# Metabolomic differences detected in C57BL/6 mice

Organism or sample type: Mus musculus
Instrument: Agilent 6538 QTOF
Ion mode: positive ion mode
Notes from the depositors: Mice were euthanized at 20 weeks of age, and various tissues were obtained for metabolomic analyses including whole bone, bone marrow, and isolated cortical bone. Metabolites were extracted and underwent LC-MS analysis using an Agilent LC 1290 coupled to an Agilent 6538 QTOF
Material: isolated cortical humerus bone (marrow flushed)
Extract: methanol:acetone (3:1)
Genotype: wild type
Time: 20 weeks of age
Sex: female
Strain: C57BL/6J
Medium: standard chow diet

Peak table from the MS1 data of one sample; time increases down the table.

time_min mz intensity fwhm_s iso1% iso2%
6.14 1160.825 4.6e3 7 168 -
6.14 901.494 3.4e3 10 - -
6.14 400.758 3.4e3 7 - -
6.14 1178.308 3.4e3 7 83 -
6.14 380.205 3.0e3 5 - -
6.16 740.545 1.0e4 8 53 -
6.16 770.049 9.8e3 8 53 -
6.16 1516.112 8.7e3 7 89 -
6.16 769.046 8.3e3 5 - -
6.16 838.552 7.9e3 11 62 -
6.16 775.027 7.5e3 5 - -
6.16 764.020 5.7e3 7 - -
6.16 752.509 5.7e3 7 60 -
6.16 1142.844 5.6e3 7 91 -
6.16 1148.326 5.4e3 7 113 -
6.16 777.033 5.0e3 5 - -
6.16 1141.328 4.8e3 5 - -
6.16 1481.148 4.4e3 5 - -
6.16 401.762 3.7e3 10 - -
6.16 1147.319 3.5e3 5 - -
6.16 1189.306 3.1e3 7 - -
6.16 1159.319 3.0e3 8 78 -
6.16 476.307 2.7e3 15 - -
6.16 1190.324 2.6e3 10 - -
6.18 1490.091 9.8e3 5 94 -
6.18 313.165 9.4e3 12 - -
6.18 824.532 8.8e3 7 50 -
6.18 826.461 7.3e3 8 - -
6.18 354.185 6.5e3 12 - -
6.18 1454.129 6.5e3 5 79 -
6.18 1123.317 5.7e3 4 119 -
6.18 756.033 5.6e3 5 - -
6.18 1135.320 5.6e3 5 104 -
6.18 397.209 5.5e3 11 - -
6.18 1129.332 5.3e3 4 77 -
6.18 396.246 5.2e3 7 - -
6.18 315.156 4.2e3 11 - -
6.18 1478.133 4.1e3 5 - -
6.18 875.488 3.8e3 5 - -
6.18 386.757 3.4e3 10 - -
6.18 1165.305 3.0e3 5 115 -
6.18 1171.823 2.9e3 5 - -
6.21 841.517 1.0e4 12 - -
6.21 415.257 6.8e3 10 - -
6.21 750.049 6.3e3 8 - -
6.21 311.162 6.1e3 12 - -
6.21 387.756 5.7e3 8 - -
6.21 704.511 5.5e3 7 - -
6.21 389.257 4.9e3 5 - -
6.21 389.751 4.5e3 7 - -
6.21 872.457 2.8e3 8 82 -
6.23 714.534 9.0e3 7 - -
6.23 464.345 8.0e3 10 24 -
6.23 450.289 4.5e3 5 - -
6.23 885.526 4.2e3 20 - -
6.23 103.127 3.1e3 7 - -
6.23 913.548 2.4e3 16 80 -
6.23 937.540 1.9e3 8 - -
6.25 192.155 6.8e3 61 - -
6.25 678.502 6.7e3 5 - -
6.25 256.127 4.9e3 5 - -
6.25 116.069 4.2e3 40 - -
6.25 858.507 3.3e3 16 - -
6.25 927.583 2.2e3 5 75 -
6.25 949.518 2.2e3 7 79 107
6.25 969.492 1.9e3 12 73 -
6.25 972.493 1.8e3 12 - -
6.25 462.272 1.4e3 7 - -
6.27 903.584 4.8e3 7 58 -
6.27 793.552 3.5e3 20 - -
6.27 907.515 2.0e3 14 - -
6.27 953.531 2.0e3 8 - -
6.27 524.289 1.9e3 19 - -
6.27 946.474 1.5e3 11 - -
6.27 358.248 1.4e3 10 - -
6.30 881.600 1.0e4 8 56 48
6.30 546.279 9.4e3 8 26 -
6.30 570.272 7.9e3 22 30 -
6.30 441.301 7.6e3 5 53 -
6.30 535.811 7.0e3 7 - -
6.30 879.584 4.9e3 8 63 -
6.30 899.556 3.7e3 10 - -
6.30 931.553 3.1e3 7 - -
6.30 460.262 3.1e3 16 - -
6.30 549.828 2.8e3 8 - -
6.30 592.256 2.6e3 19 - -
6.30 603.523 2.1e3 15 - -
6.30 947.489 2.1e3 10 - -
6.30 955.521 2.0e3 14 - -
6.30 577.512 1.9e3 15 - -
6.30 908.520 1.9e3 14 - -
6.30 1053.586 1.8e3 10 - -
6.30 151.126 1.6e3 14 - -
6.32 790.547 7.2e3 16 55 101
6.32 933.536 4.1e3 18 63 61
6.32 198.081 3.9e3 18 - -
6.32 548.288 3.6e3 19 - -
6.32 891.527 2.0e3 12 - -
6.32 169.168 1.9e3 26 - -
6.32 176.099 1.8e3 11 - -
6.32 106.062 1.7e3 15 - -
6.32 973.503 1.7e3 16 - -
6.32 169.983 1.4e3 14 - -
6.32 648.618 1.3e3 12 - -
6.34 220.064 1.0e4 22 - -
6.34 839.589 8.3e3 7 - -
6.34 420.297 8.2e3 7 - -
6.34 851.554 5.7e3 14 - -
6.34 139.100 5.0e3 11 - -
6.34 887.547 4.8e3 26 67 48
6.34 857.570 3.7e3 14 - -
6.34 579.528 2.8e3 18 - -
6.34 925.510 2.8e3 14 - -
6.34 451.286 2.7e3 8 - -
6.34 943.475 2.6e3 19 71 94
6.34 752.556 1.8e3 14 - -
6.34 466.281 1.7e3 7 - -
6.34 724.516 1.6e3 14 - -
6.34 335.159 1.3e3 10 - -
6.34 498.278 1.3e3 8 - -
6.36 254.144 2.1e3 25 - -
6.36 905.525 2.1e3 8 - -
6.36 752.547 1.7e3 8 - -
6.36 341.299 1.6e3 16 - -
6.36 236.033 1.4e3 11 - -
6.36 160.075 1.4e3 8 - -
6.36 267.266 1.3e3 8 - -
6.39 166.128 5.7e3 23 - -
6.39 628.528 3.8e3 20 - -
6.39 458.280 3.2e3 8 - -
6.39 191.038 3.0e3 16 - -
6.39 426.782 2.9e3 10 - -
6.39 629.540 2.6e3 19 - -
6.39 796.611 2.1e3 11 - -
6.39 651.526 2.1e3 16 - -
6.39 874.538 1.9e3 18 - -
6.39 182.958 1.8e3 25 - -
6.39 199.985 1.4e3 8 - -
6.41 825.541 4.9e3 10 - -
6.41 457.275 3.5e3 11 - -
6.41 413.275 3.3e3 8 61 -
6.41 847.525 2.5e3 8 - -
6.41 128.140 2.5e3 16 - -
6.41 114.088 2.2e3 49 - -
6.43 135.923 9.0e3 27 - -
6.43 443.261 4.3e3 8 - -
6.43 107.965 4.0e3 16 - -
6.43 603.284 3.2e3 14 - -
6.43 472.240 2.1e3 12 - -
6.43 627.282 1.6e3 8 - -
6.43 941.475 1.6e3 18 - -
6.43 164.139 1.5e3 18 - -
6.43 257.242 1.3e3 12 - -
6.43 605.541 1.3e3 11 - -
6.46 643.279 3.8e3 16 - -
6.46 623.308 3.7e3 23 - -
6.46 444.265 2.5e3 10 - -
6.46 667.280 2.4e3 11 - -
6.46 755.536 2.3e3 8 - -
6.46 164.925 2.1e3 11 - -
6.46 187.140 1.8e3 11 - -
6.46 645.292 1.7e3 12 - -
6.46 621.295 1.3e3 7 - -
6.48 102.951 8.0e3 114 - -
6.48 422.811 1.7e3 8 - -
6.50 120.907 6.0e3 75 - -
6.50 408.292 3.9e3 12 - -
6.50 210.013 3.3e3 22 - -
6.50 141.933 3.1e3 25 - -
6.50 486.793 2.6e3 12 - -
6.50 672.410 1.9e3 10 - -
6.50 791.682 1.6e3 7 - -
6.50 161.106 1.4e3 12 - -
6.52 568.289 7.1e3 7 51 -
6.52 557.825 6.8e3 8 26 -
6.52 437.801 4.0e3 11 60 -
6.52 650.426 3.3e3 10 - -
6.52 104.951 2.3e3 14 - -
6.52 571.843 2.1e3 7 - -
6.55 426.308 7.9e3 12 - -
6.55 853.645 6.4e3 10 52 -
6.55 419.328 5.7e3 12 32 -
6.55 456.822 5.2e3 7 34 -
6.55 357.241 4.4e3 8 - -
6.55 843.646 4.4e3 7 47 -
6.55 139.121 4.1e3 12 - -
6.55 883.603 3.9e3 10 - -
6.55 455.819 3.3e3 8 - -
6.55 996.573 3.2e3 14 - -
6.55 873.539 2.9e3 12 - -
6.55 995.565 2.7e3 15 - -
6.55 303.225 2.1e3 10 - -
6.55 125.964 1.9e3 14 - -
6.55 660.416 1.7e3 7 - -
6.55 976.579 1.6e3 5 - -
6.57 418.324 8.7e3 10 - -
6.57 425.296 8.7e3 10 61 -
6.57 903.565 7.8e3 10 62 95
6.57 417.315 7.3e3 8 53 -
6.57 893.613 6.8e3 8 69 70
